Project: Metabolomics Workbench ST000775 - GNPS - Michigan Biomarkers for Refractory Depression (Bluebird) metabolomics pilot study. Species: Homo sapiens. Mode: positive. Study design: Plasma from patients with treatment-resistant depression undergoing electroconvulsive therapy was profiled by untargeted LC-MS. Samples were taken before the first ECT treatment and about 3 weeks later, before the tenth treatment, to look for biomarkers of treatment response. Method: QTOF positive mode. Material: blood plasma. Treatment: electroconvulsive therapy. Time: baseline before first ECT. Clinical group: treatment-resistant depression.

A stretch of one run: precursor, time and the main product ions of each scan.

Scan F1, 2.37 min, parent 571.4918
511.205 (100); 314.986 (37); 281.246 (19); 513.276 (18); 529.204 (12);
553.411 (9); 133.087 (8); 372.227 (7); 263.231 (7); 317.269 (6);
217.016 (6); 535.333 (5); 554.458 (4); 509.549 (4); 299.260 (4);
451.164 (4)

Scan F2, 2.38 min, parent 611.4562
295.194 (100); 551.435 (97); 576.472 (71); 594.476 (49); 524.370 (20);
313.204 (17); 558.460 (15); 279.234 (13); 280.242 (12); 355.215 (10);
404.363 (9); 278.217 (8); 491.236 (7); 524.389 (6); 490.229 (6);
594.517 (5); 217.016 (5); 294.245 (5); 354.233 (4); 491.254 (4)

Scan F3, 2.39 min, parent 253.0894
195.036 (100); 116.968 (64); 59.063 (38); 253.090 (11); 134.979 (6)

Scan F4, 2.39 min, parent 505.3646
505.361 (100); 59.062 (18); 435.148 (5); 435.178 (5); 195.035 (4);
445.009 (4); 228.995 (4); 183.036 (3); 311.225 (2); 120.970 (1)

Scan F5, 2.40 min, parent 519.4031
519.405 (100); 459.198 (36); 239.162 (14); 502.203 (12); 295.192 (11);
483.351 (10); 301.211 (8); 460.251 (6); 104.992 (5); 157.114 (4);
389.331 (4); 355.212 (4); 301.150 (3); 241.060 (3); 239.181 (3);
434.163 (3); 409.281 (3); 325.173 (2); 465.381 (2); 434.138 (2);
238.999 (2); 195.037 (2)

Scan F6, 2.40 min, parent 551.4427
551.436 (100); 295.195 (40); 184.071 (18); 533.445 (14); 59.063 (12);
313.216 (11); 469.290 (9); 195.043 (8); 357.270 (7); 357.302 (6);
491.322 (5); 469.279 (5); 533.353 (2); 491.275 (2); 478.200 (2);
471.385 (2)

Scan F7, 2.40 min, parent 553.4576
553.457 (100); 59.063 (30); 195.038 (8); 456.139 (5); 512.208 (4);
473.367 (4); 359.219 (3); 497.336 (2)

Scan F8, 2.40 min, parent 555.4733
555.475 (100); 497.273 (68); 497.342 (56); 372.103 (42); 356.071 (35);
497.296 (33); 495.229 (31); 59.062 (29); 538.198 (28); 496.371 (27);
223.065 (24); 239.006 (20); 372.117 (20); 502.387 (17); 434.148 (16);
495.254 (15); 378.107 (15); 377.087 (15); 371.088 (12); 195.039 (10);
238.993 (10); 267.008 (10)

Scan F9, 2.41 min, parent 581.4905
581.489 (100); 477.211 (21); 195.044 (19); 523.372 (16); 184.071 (13);
546.442 (13); 59.067 (11); 323.176 (10); 524.349 (9); 522.377 (9);
523.408 (6); 387.269 (5); 370.379 (5); 523.351 (3); 521.268 (3);
521.293 (3); 59.062 (3); 419.201 (3)

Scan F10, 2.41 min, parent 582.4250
524.370 (100); 582.421 (12); 184.073 (11); 506.359 (6)

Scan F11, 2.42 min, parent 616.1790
616.174 (100); 557.165 (11); 498.148 (3); 557.137 (2); 581.500 (1);
335.214 (1); 563.477 (1); 543.153 (1); 416.280 (1); 375.049 (1);
599.436 (1); 598.462 (1); 598.489 (1); 580.483 (1); 559.492 (1)

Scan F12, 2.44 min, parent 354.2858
103.075 (100); 295.199 (85); 293.994 (66); 175.131 (62); 59.053 (38);
148.889 (36); 100.112 (33); 163.131 (28); 312.983 (26); 294.019 (25);
233.993 (17); 101.098 (15); 148.907 (13); 293.001 (13); 87.040 (7)

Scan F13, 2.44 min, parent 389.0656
195.036 (100); 116.968 (32); 371.056 (18); 389.064 (6); 134.978 (4)

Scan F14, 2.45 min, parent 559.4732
559.471 (100); 524.462 (12); 542.454 (11); 506.425 (9); 184.073 (9);
261.206 (7); 506.444 (5); 541.479 (4); 417.373 (4); 488.416 (4);
463.374 (4); 59.061 (4); 189.168 (4); 365.178 (3); 541.446 (3);
475.388 (3); 462.402 (3); 243.184 (2); 506.353 (2); 166.061 (2);
373.343 (2); 337.237 (2)

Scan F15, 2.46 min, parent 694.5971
694.599 (100); 579.532 (88); 634.442 (29); 100.113 (16); 524.371 (7);
184.071 (5); 217.017 (4)

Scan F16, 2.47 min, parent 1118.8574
524.370 (100); 546.348 (16); 1118.856 (6); 547.360 (5)

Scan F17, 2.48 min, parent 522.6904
184.073 (100); 403.229 (39); 504.360 (37); 504.421 (36); 505.421 (24);
504.395 (17); 124.999 (17); 504.333 (16); 506.355 (14); 459.208 (13);
486.387 (10); 104.106 (9); 86.097 (9); 328.322 (8); 505.389 (7);
104.115 (5)

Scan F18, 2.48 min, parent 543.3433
543.348 (100); 506.353 (12); 104.108 (11); 513.813 (5); 459.212 (4);
506.384 (4); 341.310 (3); 162.948 (3); 506.299 (3); 240.101 (3);
447.289 (2); 323.223 (2); 541.629 (2); 86.100 (2); 506.278 (2);
503.250 (2); 490.448 (2); 526.462 (2); 395.172 (1); 321.243 (1);
296.059 (1); 323.241 (1)

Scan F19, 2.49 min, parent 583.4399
525.375 (100); 184.074 (12); 524.371 (12); 507.365 (7)

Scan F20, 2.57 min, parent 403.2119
403.215 (100); 343.198 (23); 321.217 (15); 385.172 (1); 195.027 (1)

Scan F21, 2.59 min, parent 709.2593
427.014 (100); 709.264 (80); 445.021 (16); 324.907 (13); 232.984 (5)

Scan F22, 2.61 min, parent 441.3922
321.211 (100); 381.233 (23); 339.219 (10)

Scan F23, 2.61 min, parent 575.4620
515.237 (100); 575.465 (25); 232.982 (13); 557.455 (8)

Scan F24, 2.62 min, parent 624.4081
624.412 (100); 59.063 (23); 571.469 (15); 525.376 (8); 607.462 (6);
589.469 (6); 504.242 (6); 184.069 (4); 562.337 (4); 295.097 (4);
564.338 (4); 564.179 (4); 506.289 (3); 524.376 (3); 589.424 (3);
195.034 (3); 589.451 (2); 566.256 (2); 503.235 (2); 293.001 (2);
607.373 (2); 372.055 (2)

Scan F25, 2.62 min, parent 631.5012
631.499 (100); 327.225 (11); 59.063 (9); 195.035 (6); 511.312 (5);
253.092 (4); 546.366 (2); 596.127 (2); 546.328 (2); 614.410 (1);
572.321 (1); 371.096 (1); 356.070 (1); 614.459 (1); 573.442 (1);
571.208 (1); 353.199 (1); 511.235 (1); 437.136 (1); 355.066 (1);
613.427 (1); 335.189 (1)

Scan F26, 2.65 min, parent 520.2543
377.093 (100); 503.231 (98); 433.159 (41); 321.032 (37); 503.409 (15);
184.075 (9); 147.022 (8); 447.193 (7); 467.389 (6); 503.432 (4)

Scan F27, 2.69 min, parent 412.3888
412.389 (100); 59.063 (77); 232.983 (50); 217.017 (43); 218.021 (36);
352.050 (35); 293.012 (24); 100.113 (19); 148.889 (13); 250.991 (11);
149.026 (8); 292.991 (6); 377.358 (4); 359.338 (4); 321.176 (4)

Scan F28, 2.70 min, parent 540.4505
505.425 (100); 540.446 (93); 523.430 (47); 327.201 (35); 487.414 (25);
237.183 (17); 133.089 (16); 469.399 (16); 177.110 (11); 480.203 (10);
459.425 (7); 451.390 (7); 387.333 (7); 253.219 (6); 195.032 (6);
445.409 (6); 523.459 (5); 441.410 (5); 279.230 (5); 89.065 (4)

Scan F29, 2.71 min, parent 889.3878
253.090 (100); 195.036 (31); 695.355 (26); 889.385 (19); 59.063 (8)

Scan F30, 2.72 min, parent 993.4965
637.305 (100); 695.359 (58); 638.310 (39); 696.362 (31); 655.336 (13);
581.236 (11); 581.261 (9); 525.181 (7); 654.352 (6); 654.316 (6);
659.297 (5); 659.268 (5); 993.508 (4); 654.333 (4); 957.511 (4)

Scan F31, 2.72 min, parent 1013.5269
637.307 (100); 736.413 (85); 1013.516 (29); 974.927 (17); 654.330 (16);
581.240 (13); 695.371 (5); 376.315 (5); 638.319 (5); 893.243 (4)

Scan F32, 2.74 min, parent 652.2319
184.074 (100); 309.278 (49); 590.233 (45); 59.066 (14)

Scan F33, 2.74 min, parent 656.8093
639.313 (100); 637.303 (57); 583.249 (43); 581.244 (27); 640.313 (25);
582.246 (11); 527.184 (9); 656.812 (9); 584.253 (7); 638.305 (7);
525.180 (5); 654.333 (5); 526.185 (5)

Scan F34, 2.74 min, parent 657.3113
640.315 (100); 584.253 (35); 637.306 (21); 638.307 (14); 583.252 (12);
581.239 (8); 639.310 (7); 582.249 (6); 528.190 (6); 527.190 (5)

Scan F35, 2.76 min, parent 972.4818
637.304 (100); 654.331 (22); 581.240 (19); 972.480 (13)

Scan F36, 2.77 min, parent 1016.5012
659.282 (100); 736.413 (82); 1016.506 (62); 737.419 (34); 660.286 (32);
660.326 (13); 637.317 (13); 737.393 (11); 660.264 (8); 852.274 (6);
891.356 (4)

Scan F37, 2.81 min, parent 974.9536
637.305 (100); 659.285 (80); 974.958 (27); 581.240 (13); 654.323 (11);
654.344 (9); 966.448 (6); 660.293 (4)

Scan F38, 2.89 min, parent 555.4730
555.474 (100); 59.063 (25); 372.101 (12); 356.070 (7); 371.098 (5);
355.071 (3); 223.063 (2); 282.051 (2); 538.424 (2); 266.999 (2);
538.153 (1); 268.001 (1); 224.065 (1); 281.051 (1); 207.035 (1)

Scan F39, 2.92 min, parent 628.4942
628.498 (100); 415.254 (16); 611.487 (8); 575.475 (7); 133.087 (6);
568.404 (6); 593.493 (5); 593.465 (5); 547.466 (4); 295.229 (4);
610.450 (3); 593.428 (3); 89.060 (3); 177.108 (3); 566.375 (3);
565.344 (3); 510.310 (3); 279.242 (2); 611.461 (2); 611.515 (2);
610.360 (2); 265.169 (2)

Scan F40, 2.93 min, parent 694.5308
579.534 (100); 694.523 (61); 634.445 (12); 658.440 (11); 635.455 (9);
686.010 (5)

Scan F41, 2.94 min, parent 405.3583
59.062 (100); 251.046 (89); 195.033 (81); 387.327 (76); 241.022 (75);
211.165 (70); 319.282 (69); 347.228 (54); 97.101 (38); 271.991 (16);
218.948 (14); 95.081 (9); 57.074 (7)

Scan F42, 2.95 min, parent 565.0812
371.053 (100); 195.037 (33); 565.084 (13); 329.008 (10); 268.961 (4)

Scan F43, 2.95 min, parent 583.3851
195.036 (100); 371.054 (94); 583.389 (64); 389.065 (49); 415.355 (25);
565.085 (18); 219.175 (14); 151.076 (9); 116.967 (9); 565.062 (8);
169.035 (4); 329.006 (4)

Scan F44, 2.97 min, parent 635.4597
635.460 (100); 355.215 (11); 59.063 (4); 337.203 (2); 373.224 (2);
237.091 (1); 515.338 (1); 575.306 (1); 617.438 (1); 600.385 (1);
195.036 (1); 427.005 (1); 633.448 (1)

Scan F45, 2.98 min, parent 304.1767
113.060 (100); 304.173 (21); 262.981 (19); 287.146 (16); 287.164 (7);
69.036 (7); 111.116 (7); 113.080 (6); 204.962 (6); 138.969 (6);
287.225 (6); 141.093 (5)

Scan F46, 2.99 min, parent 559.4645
541.474 (100); 411.332 (58); 305.237 (50); 541.484 (44); 365.126 (36);
541.457 (22); 523.465 (22); 277.220 (16); 199.142 (13); 195.046 (13);
59.064 (11)

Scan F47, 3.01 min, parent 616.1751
616.180 (100); 557.167 (15); 282.249 (10); 281.247 (10); 318.272 (8);
599.519 (8); 317.270 (6); 300.262 (5); 283.253 (5); 264.238 (4);
319.274 (4); 581.503 (4); 263.234 (3); 301.261 (2); 498.151 (2);
246.224 (2); 245.230 (2); 300.284 (2); 299.263 (2); 301.273 (1);
246.235 (1); 598.500 (1)

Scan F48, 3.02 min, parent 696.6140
696.614 (100); 636.456 (69); 581.546 (22); 100.113 (14); 356.219 (9);
59.062 (8); 636.401 (6); 579.503 (5); 355.212 (4); 658.461 (4)

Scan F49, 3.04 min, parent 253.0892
195.036 (100); 116.969 (69); 59.063 (31); 253.090 (10); 134.978 (5)

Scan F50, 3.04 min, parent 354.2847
354.280 (100); 103.077 (39); 59.054 (28); 175.138 (26); 195.046 (16);
319.301 (13); 233.984 (11); 252.264 (9); 175.127 (9); 337.315 (7);
148.886 (7); 319.268 (7); 59.065 (6); 101.096 (6); 100.119 (6);
293.998 (3); 233.996 (3); 148.893 (2)

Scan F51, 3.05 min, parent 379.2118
214.953 (100); 258.972 (45); 256.970 (41); 275.018 (38); 149.024 (27);
217.016 (24); 280.098 (19); 279.084 (17); 232.963 (12); 101.062 (9);
318.941 (9); 172.943 (6); 258.945 (5)

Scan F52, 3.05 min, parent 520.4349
503.414 (100); 184.076 (86); 503.384 (54); 520.431 (44); 467.376 (42);
361.309 (24); 223.174 (24); 503.462 (22); 502.335 (22); 485.389 (21);
149.127 (20); 177.172 (17); 251.200 (15); 195.044 (13); 279.218 (11);
67.056 (8); 503.344 (7); 443.405 (7); 304.252 (6)

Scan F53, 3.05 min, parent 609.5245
415.212 (100); 574.491 (68); 556.482 (45); 528.462 (36); 59.062 (34);
489.311 (32); 471.356 (27); 574.449 (23); 567.418 (23); 309.278 (22);
546.474 (22); 59.070 (22); 184.073 (21); 489.337 (21); 167.074 (20);
551.345 (15); 592.454 (15); 415.227 (13); 310.294 (11); 592.476 (8);
556.442 (7); 471.330 (7)

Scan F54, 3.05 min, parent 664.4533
664.461 (100); 184.074 (47)

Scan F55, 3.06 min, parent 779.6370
779.632 (100); 657.425 (13); 59.064 (7); 657.371 (3); 401.225 (2);
585.501 (2); 59.070 (1)

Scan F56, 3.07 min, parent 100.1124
55.057 (100); 83.087 (81); 100.114 (57); 53.042 (6)

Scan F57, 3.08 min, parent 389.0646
195.036 (100); 116.968 (29); 371.056 (20); 389.065 (6); 134.977 (5)

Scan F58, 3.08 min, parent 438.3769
239.152 (100); 438.374 (84); 421.356 (52); 169.024 (22); 89.063 (20);
421.256 (17); 421.282 (15); 403.365 (13); 133.086 (11); 59.063 (10);
318.047 (6); 257.960 (5); 421.227 (4); 421.387 (4)

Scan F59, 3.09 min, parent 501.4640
369.349 (100); 195.030 (21); 59.063 (20); 314.994 (20); 59.071 (9)

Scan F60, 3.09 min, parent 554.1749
371.101 (100); 355.069 (65); 281.048 (29); 554.168 (23); 223.062 (21);
266.998 (21); 207.031 (14); 537.155 (13); 341.020 (7); 297.090 (7);
73.048 (6); 519.141 (6)

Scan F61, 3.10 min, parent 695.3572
695.357 (100); 635.454 (61); 580.537 (23); 59.064 (8); 355.220 (7);
635.378 (6); 657.435 (4); 637.279 (3)

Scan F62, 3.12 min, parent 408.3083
250.178 (100); 408.311 (72); 221.176 (60); 266.174 (39); 362.306 (24);
406.291 (18); 81.020 (12); 206.150 (10); 220.171 (10); 192.135 (10);
391.337 (8); 94.026 (6); 178.119 (6); 149.024 (5); 248.159 (4);
222.184 (4); 150.086 (4); 195.126 (4); 391.279 (4)

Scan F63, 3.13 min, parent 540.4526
540.449 (100); 505.431 (64); 487.410 (37); 327.204 (33); 523.418 (30);
469.417 (27); 251.209 (27); 459.423 (26); 523.459 (20); 469.396 (17);
195.031 (12); 177.111 (10); 89.060 (9); 451.379 (8); 270.235 (8);
505.289 (6); 478.118 (6); 423.397 (6); 377.349 (5); 329.312 (5);
523.306 (5); 489.054 (5)
